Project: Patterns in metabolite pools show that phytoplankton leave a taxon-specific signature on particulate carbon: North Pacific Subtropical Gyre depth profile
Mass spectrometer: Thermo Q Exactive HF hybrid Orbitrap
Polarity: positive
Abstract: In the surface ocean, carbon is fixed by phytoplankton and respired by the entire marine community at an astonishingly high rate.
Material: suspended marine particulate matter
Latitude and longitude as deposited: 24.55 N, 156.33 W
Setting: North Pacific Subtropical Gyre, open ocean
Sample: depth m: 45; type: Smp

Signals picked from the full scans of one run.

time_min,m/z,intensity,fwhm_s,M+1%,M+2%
0.80,167.023,1.7e6,2,-,-
0.80,135.067,1.4e6,1,-,-
0.81,118.123,5.0e6,2,5,-
0.81,182.033,3.2e6,4,-,-
0.81,141.007,3.0e6,7,10,-
0.81,227.082,2.0e6,2,-,-
0.81,269.126,1.7e6,1,-,-
0.81,189.005,1.6e6,2,-,-
0.81,186.055,1.2e6,2,-,-
0.81,223.057,1.0e6,2,-,-
0.81,204.066,8.4e5,2,-,-
0.81,162.998,8.2e5,2,-,-
0.81,184.980,8.1e5,2,-,-
0.81,202.033,8.1e5,2,-,-
0.81,232.061,7.2e5,2,-,-
0.81,353.056,3.6e6,2,9,-
0.81,375.038,2.2e6,2,9,-
0.81,160.133,2.1e6,3,7,-
0.81,159.017,2.0e6,7,12,39
0.81,348.071,1.5e6,2,11,-
0.81,184.031,1.4e6,6,10,-
0.81,229.043,1.2e6,2,16,-
0.81,397.020,9.8e5,2,-,-
0.81,370.053,8.2e5,2,-,-
0.81,152.071,8.1e5,2,-,-
0.82,144.102,5.3e6,3,7,-
0.84,138.055,1.2e7,3,7,-
0.85,164.921,2.2e6,10,-,-
0.85,101.072,1.7e6,7,-,-
0.85,126.103,1.1e6,6,-,-
0.85,130.098,1.1e6,2,-,-
0.85,124.087,6.9e5,6,-,-
0.85,98.072,6.5e5,6,-,-
0.88,157.097,7.6e5,5,-,-
0.88,127.039,1.2e6,2,-,-
0.89,170.118,1.5e6,2,8,-
0.89,214.090,5.2e7,168,11,4
0.89,95.050,4.6e6,4,6,-
0.89,158.027,2.0e6,164,-,-
0.89,141.001,1.4e6,159,6,4
0.90,193.090,1.1e7,2,8,4
0.90,171.085,6.1e6,1,5,-
0.90,153.074,4.9e6,1,5,-
0.90,166.087,3.5e6,2,8,-
0.90,160.133,3.0e6,2,7,-
0.90,163.133,2.8e6,8,7,-
0.90,131.071,2.3e6,2,-,-
0.90,112.051,1.7e6,1,-,-
0.90,228.069,1.2e6,12,8,-
0.90,228.135,1.1e6,1,-,-
0.90,204.123,7.5e5,1,-,-
0.90,105.004,7.4e5,2,-,-
0.90,124.040,5.2e6,1,6,-
0.90,132.102,3.3e6,2,7,-
0.90,102.128,9.0e5,2,-,-
0.91,158.154,7.8e6,2,9,-
0.91,124.041,1.7e6,3,17,-
0.91,139.050,1.2e6,1,-,-
0.91,242.150,8.6e5,1,-,-
0.92,136.062,1.7e7,2,5,-
0.92,258.145,1.1e6,2,13,-
0.92,202.180,8.4e5,2,-,-
0.93,152.057,7.4e7,2,6,-
0.93,173.079,3.7e7,2,6,1
0.93,174.039,9.1e6,2,5,-
0.93,231.084,1.7e6,3,9,-
0.93,151.097,1.6e6,2,-,-
0.93,196.021,1.3e6,2,-,-
0.93,153.054,1.2e6,2,-,-
0.93,153.041,7.5e5,2,-,-
0.95,233.100,6.6e6,2,7,-
0.95,215.090,2.9e6,2,-,-
0.96,123.056,8.8e5,2,-,-
0.97,180.102,8.9e6,2,11,-
0.98,94.046,6.7e6,18,-,-
0.98,182.081,5.9e6,2,10,-
0.98,136.076,1.4e6,2,8,-
0.98,95.044,1.2e6,19,-,-
0.98,165.055,1.0e6,2,10,-
0.98,94.546,9.7e5,17,-,-
1.01,182.033,1.7e6,17,-,-
1.01,124.041,2.5e6,9,-,-
1.03,121.040,1.8e6,2,6,4
1.03,139.050,1.2e6,2,5,-
1.05,268.104,8.9e6,2,9,-
1.05,231.084,2.0e6,3,8,-
1.05,136.062,1.5e6,3,5,-
1.06,192.062,1.9e6,14,7,15
1.07,164.067,4.7e6,17,7,15
1.07,184.030,7.5e5,17,-,-
1.07,217.105,2.5e8,2,9,1
1.07,195.123,3.0e7,2,9,1
1.07,240.181,9.9e6,2,10,-
1.07,233.079,2.9e6,2,8,7
1.07,137.046,2.5e6,2,5,-
1.07,249.095,8.8e5,2,7,-
1.07,212.150,7.8e5,2,-,-
1.07,215.090,7.3e5,3,-,-
1.07,129.563,6.7e5,2,-,-
1.08,391.285,1.2e6,242,-,-
1.09,111.045,8.5e6,1,-,-
1.09,127.039,7.7e6,1,-,-
1.09,116.071,2.9e6,3,4,-
1.09,109.029,2.5e6,2,-,-
1.09,180.073,1.4e6,51,16,-
1.09,129.055,1.1e6,2,-,-
1.09,113.060,8.1e5,1,-,-
1.09,110.061,7.2e5,2,-,-
1.09,99.045,6.6e5,1,-,-
1.10,157.084,1.6e6,3,6,-
1.10,153.074,8.2e5,2,-,-
1.10,284.099,8.7e5,2,-,-
1.11,164.057,2.0e6,2,5,-
1.12,174.137,1.3e6,3,8,-
1.13,166.086,8.6e6,3,9,-
1.13,120.081,5.5e6,2,8,-
1.19,124.042,1.5e6,5,-,-
1.20,182.068,6.9e5,2,-,-
1.22,95.050,3.1e6,21,-,-
1.22,119.061,8.0e5,6,-,-
1.24,194.118,9.7e5,4,-,-
1.27,95.050,3.6e6,2,-,-
1.27,127.039,1.9e6,2,-,-
1.27,245.100,1.4e6,3,10,-
1.27,111.044,1.0e6,1,-,-
1.28,195.123,7.2e6,2,8,-
1.28,151.097,1.1e6,1,-,-
1.31,261.131,4.8e6,2,9,-
1.31,239.149,1.0e6,2,9,-
1.32,152.057,7.4e5,2,-,-
1.34,195.123,7.9e6,1,8,-
1.34,95.050,4.7e6,2,-,-
1.34,127.039,3.8e6,1,-,-
1.34,100.076,2.8e6,4,4,-
1.34,111.045,1.3e6,1,-,-
1.34,102.092,1.3e6,1,-,-
1.34,136.062,1.2e6,1,-,-
1.34,123.056,8.1e5,1,-,-
1.34,116.017,7.5e5,3,-,-
1.34,122.037,6.6e5,1,-,-
1.37,195.123,7.3e6,1,8,-
1.37,127.039,1.4e6,1,-,-
1.37,151.097,9.2e5,1,-,-
1.38,124.042,1.6e6,10,-,-
1.42,124.042,1.5e6,5,-,-
1.44,136.062,9.8e5,1,-,-
1.45,195.123,8.4e6,1,8,-
1.45,95.050,3.2e6,9,-,-
1.45,127.039,2.8e6,1,-,-
1.45,151.097,1.1e6,1,-,-
1.45,111.045,7.5e5,1,-,-
1.49,124.042,1.2e6,17,-,-
1.54,95.050,2.9e6,2,-,-
1.57,95.050,3.2e6,2,-,-
1.61,289.126,1.9e7,4,12,1
1.61,312.202,3.5e6,3,13,1
1.61,267.144,3.0e6,4,12,-
1.61,284.171,2.1e6,3,11,-
1.61,249.134,8.9e5,3,10,-
1.63,305.157,1.6e6,3,12,-
1.63,194.068,7.6e5,2,8,-
1.65,127.039,7.4e6,1,-,-
1.65,114.092,5.0e6,6,6,-
1.65,95.050,4.4e6,113,-,-
1.65,195.123,4.0e6,1,8,-
1.65,111.045,2.5e6,1,-,-
1.65,109.029,1.4e6,2,-,-
1.65,136.062,1.2e6,1,-,-
1.65,171.149,1.2e6,172,-,-
1.65,123.056,8.9e5,1,-,-
1.65,129.055,7.3e5,2,-,-
1.73,195.123,1.8e6,1,8,2
1.73,127.039,1.7e6,2,-,-
1.73,102.092,8.4e5,7,-,-
1.73,136.062,7.7e5,2,-,-
1.82,130.159,8.0e6,3,9,-
1.85,149.024,1.4e6,10,7,-
1.93,205.098,2.5e6,3,12,-
1.93,188.071,2.0e6,3,11,-
2.17,127.039,4.8e6,1,-,-
2.17,195.123,1.7e6,1,7,-
2.17,111.045,1.4e6,1,-,-
2.17,113.024,7.4e5,1,-,-
2.17,99.045,7.2e5,1,-,-
2.21,203.139,8.8e5,3,8,-
2.27,127.039,1.2e6,1,-,-
2.36,148.106,1.4e7,4,1,-
2.36,165.133,3.0e6,3,4,-
2.36,149.109,1.5e6,3,4,-
2.37,147.100,1.1e6,3,-,-
2.44,127.039,2.7e6,1,-,-
2.44,195.123,1.1e6,2,6,-
2.49,129.066,1.0e6,161,-,-
2.50,127.039,1.9e6,1,-,-
2.53,127.039,3.6e6,1,-,-
2.53,136.062,1.1e6,2,-,-
2.53,111.045,1.0e6,1,-,-
2.53,109.029,6.9e5,1,-,-
2.87,127.039,1.7e6,1,-,-
2.97,271.116,1.9e6,4,10,-
